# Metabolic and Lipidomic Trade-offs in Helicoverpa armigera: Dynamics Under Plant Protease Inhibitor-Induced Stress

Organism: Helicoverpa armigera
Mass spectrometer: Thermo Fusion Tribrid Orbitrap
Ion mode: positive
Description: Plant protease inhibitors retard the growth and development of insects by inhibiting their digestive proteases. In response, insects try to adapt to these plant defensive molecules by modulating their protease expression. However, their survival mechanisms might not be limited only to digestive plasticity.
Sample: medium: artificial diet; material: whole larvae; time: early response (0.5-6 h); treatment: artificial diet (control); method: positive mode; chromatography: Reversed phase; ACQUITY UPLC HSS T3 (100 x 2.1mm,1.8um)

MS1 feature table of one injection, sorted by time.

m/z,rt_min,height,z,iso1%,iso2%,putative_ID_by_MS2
896.690,14.38,1.1e6,-,-,-,
879.745,14.41,1.1e6,-,-,-,
902.729,14.44,8.4e6,-,-,-,
923.783,14.44,7.9e6,1,53,19,
944.829,14.44,4.3e6,1,64,-,C59H110NO7+
897.732,14.44,2.7e6,-,-,-,
780.709,14.44,1.9e6,1,62,-,TG 45:1; C48H90O6 [M+NH4]+
969.714,14.44,1.0e6,1,60,-,
806.724,14.47,8.5e6,1,53,-,TG 47:2; C50H92O6 [M+NH4]+
906.813,14.47,1.7e6,1,66,31,
700.628,14.50,1.4e8,1,46,9,
858.755,14.50,1.1e8,1,62,19,TG 51:4; C54H96O6 [M+NH4]+
884.771,14.50,2.9e7,1,57,22,
832.740,14.50,2.3e7,1,58,18,TG 49:3; C52H94O6 [M+NH4]+
683.601,14.50,1.2e7,1,42,-,
705.583,14.50,3.7e6,-,-,-,
863.711,14.50,2.5e6,1,60,10,C54H96O6 [M+Na]+
727.639,14.50,1.9e6,-,-,-,
910.786,14.50,1.1e6,1,75,-,TG 55:6; C58H100O6 [M+NH4]+
932.828,14.50,1.0e6,1,67,-,
794.724,14.53,1.1e7,1,55,14,
768.708,14.53,2.1e6,1,54,-,
895.818,14.53,1.7e6,-,-,-,
846.755,14.56,1.2e8,1,56,-,TG 50:3; C53H96O6 [M+NH4]+
820.740,14.56,5.0e7,1,58,-,
921.832,14.56,5.6e6,1,30,-,
599.504,14.58,3.4e6,1,38,-,
575.504,14.58,2.3e6,1,40,-,
202.078,14.58,1.1e6,-,-,-,
898.787,14.61,8.8e8,1,61,-,TG 54:5; C57H100O6 [M+NH4]+
872.772,14.61,8.8e8,1,59,-,
877.726,14.61,6.6e6,1,52,-,
904.745,14.61,4.4e6,-,-,-,
873.724,14.61,3.8e6,-,-,-,
224.695,14.61,1.9e6,2,21,-,
218.191,14.61,1.8e6,2,18,-,
218.195,14.61,1.2e6,-,-,-,
224.946,14.61,1.2e6,-,-,-,
218.442,14.61,1.2e6,-,-,-,
898.734,14.64,6.5e6,1,60,-,
925.799,14.64,4.9e6,1,57,18,
899.842,14.64,3.1e6,-,-,-,
899.831,14.64,1.6e6,-,-,-,
890.849,14.64,1.1e6,-,-,-,
873.838,14.64,1.1e6,-,-,-,
224.699,14.64,1.1e6,-,-,-,
881.760,14.64,1.0e6,-,-,-,
924.803,14.67,3.5e6,-,-,-,
946.844,14.67,2.2e6,1,76,-,
903.801,14.67,1.1e6,-,-,-,
903.742,14.70,6.4e6,-,-,-,C57H100O6 [M+Na]+
860.772,14.76,6.0e7,1,61,19,TG 51:3; C54H98O6 [M+NH4]+
886.787,14.76,4.4e7,1,61,21,TG 53:4; C56H100O6 [M+NH4]+
834.756,14.76,2.4e7,1,55,16,
808.740,14.76,3.0e6,1,56,-,
972.861,14.76,1.1e6,1,58,-,
912.803,14.78,4.7e6,1,59,-,TG 55:5; C58H102O6 [M+NH4]+
822.756,14.81,2.2e7,1,56,-,TG 48:1; C51H96O6 [M+NH4]+
796.740,14.81,2.3e6,1,49,17,
601.520,14.84,2.4e6,-,-,-,C39H70O5 [M+H-H2O]+
900.738,14.84,1.3e6,-,-,-,
874.787,14.87,8.2e8,1,59,-,
900.802,14.87,5.1e8,1,62,-,
848.771,14.87,1.1e8,1,60,-,TG 50:2; C53H98O6 [M+NH4]+
218.695,14.87,1.7e6,2,18,-,
882.510,14.87,1.2e6,-,-,-,
853.727,14.87,1.2e6,1,52,-,
867.166,14.87,1.1e6,-,-,-,
218.699,14.87,1.1e6,-,-,-,
874.836,14.90,3.9e6,-,-,-,
900.855,14.90,3.0e6,1,57,-,
901.752,14.90,1.6e6,-,-,-,
926.818,14.93,1.3e7,1,71,27,TG 56:5; C59H104O6 [M+NH4]+
874.723,14.93,2.4e6,-,-,-,
900.845,14.95,2.0e6,-,-,-,
888.802,15.01,4.8e7,1,58,20,TG 53:3; C56H102O6 [M+NH4]+
862.787,15.01,3.4e7,1,62,19,TG 51:2; C54H100O6 [M+NH4]+
836.771,15.01,1.1e7,1,50,13,
879.741,15.01,6.6e6,1,62,-,C55H100O6 [M+Na]+
905.757,15.01,4.3e6,1,67,-,
810.756,15.01,1.5e6,1,53,-,
914.818,15.04,1.3e7,1,61,-,TG 55:4; C58H104O6 [M+NH4]+
876.801,15.12,4.7e8,1,57,-,TG 52:2; C55H102O6 [M+NH4]+
850.786,15.12,8.8e7,1,57,19,
577.519,15.12,1.2e6,1,54,-,C37H69O4+
603.535,15.12,1.2e6,1,52,-,C39H71O4+
902.817,15.15,3.1e8,1,61,-,TG 54:3; C57H104O6 [M+NH4]+
824.771,15.15,7.3e6,1,51,14,
750.734,15.15,1.3e6,1,48,-,
877.855,15.15,1.2e6,-,-,-,
928.833,15.24,3.1e7,1,65,-,
907.772,15.24,3.6e6,1,61,-,C57H104O6 [M+Na]+
954.849,15.24,2.2e6,1,61,-,TG 58:5; C61H108O6 [M+NH4]+
876.853,15.24,1.7e6,-,-,-,
902.870,15.24,1.2e6,-,-,-,
881.757,15.27,5.1e6,1,63,-,
838.786,15.27,1.7e6,1,61,22,TG 49:0; C52H100O6 [M+NH4]+
855.742,15.27,1.3e6,-,-,-,
1002.906,15.27,1.0e6,1,78,-,C63H120NO7+
890.817,15.29,2.7e7,1,65,-,TG 53:2; C56H104O6 [M+NH4]+
